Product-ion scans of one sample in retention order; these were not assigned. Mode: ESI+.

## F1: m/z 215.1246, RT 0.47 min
mz: [77.042, 98.986, 102.093, 102.126, 114.089, 121.029, 131.084, 133.098, 154.131, 172.946, 215.124]
intensity: [14, 81, 66, 178, 69, 71, 111, 56, 20, 85, 999]

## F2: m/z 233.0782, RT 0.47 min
mz: [109.111, 217.107, 233.077]
intensity: [29, 50, 999]

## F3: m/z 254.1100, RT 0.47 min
mz: [154.056, 163.081, 194.113, 195.072, 213.109, 254.111]
intensity: [26, 40, 15, 15, 15, 999]

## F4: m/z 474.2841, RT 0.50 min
mz: [88.075, 88.112, 474.283]
intensity: [93, 999, 739]

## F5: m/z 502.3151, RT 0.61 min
mz: [88.077, 88.113, 415.210, 502.316]
intensity: [39, 661, 30, 999]

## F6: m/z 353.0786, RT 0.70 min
mz: [74.095, 74.100, 75.102, 149.057, 185.123, 232.922, 232.973, 233.074, 334.971, 336.283, 353.080]
intensity: [40, 125, 38, 66, 30, 72, 66, 105, 40, 80, 999]

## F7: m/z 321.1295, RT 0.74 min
mz: [105.034, 133.104, 134.106, 149.018, 149.060, 151.116, 152.116, 172.941, 199.093, 200.061, 200.970, 214.968, 218.980, 220.912, 260.932, 260.959, 262.908, 262.987, 277.278, 278.966, 303.236, 321.130]
intensity: [28, 8, 7, 8, 121, 13, 7, 7, 38, 10, 49, 7, 8, 13, 8, 27, 8, 14, 19, 11, 9, 999]

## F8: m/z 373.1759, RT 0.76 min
mz: [59.062, 118.923, 128.954, 136.930, 192.992, 196.952, 201.152, 211.006, 214.953, 214.963, 226.867, 245.229, 253.048, 253.057, 271.026, 271.063, 286.894, 290.268, 313.126, 315.269, 354.839, 373.171]
intensity: [999, 47, 61, 122, 197, 139, 61, 70, 78, 47, 80, 88, 119, 51, 264, 105, 63, 73, 76, 47, 80, 284]

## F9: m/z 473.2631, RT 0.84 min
mz: [59.062, 352.884, 352.944, 413.263, 473.264]
intensity: [317, 21, 31, 13, 999]

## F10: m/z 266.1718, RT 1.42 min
mz: [121.029, 122.031, 149.022, 150.026, 165.004, 206.088, 266.172]
intensity: [12, 14, 241, 261, 24, 25, 999]

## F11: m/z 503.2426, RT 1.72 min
mz: [79.060, 105.069, 119.049, 119.084, 133.063, 247.102, 249.108, 293.094, 338.967, 369.174, 383.151, 383.184, 397.164, 399.881, 414.840, 420.970, 486.352, 503.241]
intensity: [17, 235, 54, 403, 92, 31, 18, 43, 107, 54, 48, 115, 46, 17, 17, 132, 38, 999]

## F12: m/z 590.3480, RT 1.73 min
mz: [88.112, 410.842, 470.799, 473.262, 532.327, 573.397, 588.517, 590.345]
intensity: [405, 17, 19, 19, 35, 21, 21, 999]

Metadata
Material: lipid standards
Run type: standard
Project: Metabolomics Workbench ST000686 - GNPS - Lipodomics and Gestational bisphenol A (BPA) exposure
